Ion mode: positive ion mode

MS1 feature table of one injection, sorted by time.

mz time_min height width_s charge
427.011 1.05 4.1e1 3 -
491.973 1.06 1.4e2 12 -
134.046 1.06 1.0e2 11 -
688.001 1.06 7.7e1 5 -
289.977 1.06 4.7e1 9 -
414.016 1.06 4.7e1 9 -
595.069 1.06 4.1e1 5 -
702.022 1.07 8.6e1 7 -
429.013 1.07 7.5e1 9 -
605.082 1.07 6.9e1 8 -
701.015 1.07 5.9e1 3 -
495.969 1.07 1.9e2 8 -
718.030 1.07 1.2e2 12 -
184.987 1.07 8.0e1 6 -
127.040 1.07 7.4e1 17 -
824.075 1.07 7.3e1 10 -
411.009 1.07 6.6e1 6 -
440.990 1.07 4.7e1 3 -
497.000 1.08 1.1e2 4 -
593.064 1.08 8.8e1 4 -
499.001 1.08 4.9e1 6 -
303.040 1.08 4.4e1 5 -
531.066 1.09 8.0e1 8 -
456.994 1.09 6.3e1 14 -
607.081 1.09 4.8e1 6 -
310.087 1.09 4.5e1 3 -
704.030 1.10 9.2e1 6 -
145.049 1.10 5.5e1 10 -
243.977 1.10 5.2e1 6 -
443.028 1.12 4.4e1 3 -
469.003 1.13 5.5e1 7 -
382.978 1.14 1.1e2 6 -
291.016 1.14 4.2e1 4 -
298.088 1.14 4.1e1 7 -
229.968 1.15 1.4e2 7 -
233.968 1.15 1.2e2 7 -
335.981 1.15 6.0e1 10 -
169.975 1.15 5.7e1 8 -
317.964 1.16 7.3e1 3 -
384.988 1.16 7.0e1 9 -
473.012 1.16 4.5e1 8 -
322.968 1.17 1.7e2 6 -
415.002 1.17 8.3e1 8 -
450.851 1.17 4.2e1 4 -
277.970 1.18 1.3e2 5 1
321.966 1.18 9.8e1 5 -
394.985 1.18 9.0e1 7 -
393.983 1.18 7.6e1 7 -
328.964 1.18 7.4e1 7 -
371.010 1.18 7.1e1 9 -
187.982 1.18 5.4e1 6 -
308.969 1.18 5.4e1 5 -
454.846 1.18 4.4e1 3 -
234.960 1.18 5.7e1 6 -
452.852 1.18 5.3e1 6 -
236.953 1.19 1.5e2 10 -
336.968 1.19 1.1e2 9 -
366.978 1.19 8.1e1 5 -
238.950 1.19 7.5e1 11 -
306.961 1.19 5.6e1 6 -
250.970 1.19 5.2e1 7 -
317.970 1.19 5.0e1 7 -
319.980 1.19 4.4e1 12 -
309.089 1.20 4.7e1 4 -
185.973 1.20 4.5e1 9 -
406.986 1.20 4.1e1 8 -
271.974 1.21 6.0e1 6 -
338.968 1.21 5.3e1 8 -
294.963 1.21 4.3e1 4 -
306.968 1.21 4.1e1 5 -
223.067 1.21 3.9e1 21 -
408.989 1.22 5.9e1 6 -
115.966 1.22 5.7e1 13 -
113.964 1.22 4.7e1 24 -
364.974 1.23 6.0e1 4 -
157.975 1.23 4.4e1 9 -
143.034 1.23 4.2e1 10 -
177.044 1.24 1.2e2 5 -
308.975 1.24 7.9e1 14 -
438.999 1.24 5.4e1 6 -
247.044 1.24 5.1e1 5 -
408.992 1.25 7.9e1 9 -
469.010 1.25 5.9e1 12 -
273.974 1.25 4.7e1 5 -
487.013 1.25 4.1e1 5 -
141.959 1.26 1.8e2 24 -
140.996 1.26 1.4e2 10 -
262.964 1.26 6.2e1 4 -
145.955 1.27 1.5e2 20 -
101.966 1.27 1.1e2 19 -
243.975 1.27 7.8e1 14 -
410.990 1.27 6.1e1 4 -
139.989 1.27 5.8e1 7 -
142.992 1.27 5.1e1 20 -
185.979 1.27 4.7e1 5 -
297.082 1.28 8.0e1 33 -
304.001 1.28 4.2e1 5 -
182.964 1.29 8.0e1 11 -
114.958 1.29 7.1e1 20 -
281.051 1.29 6.7e1 23 -
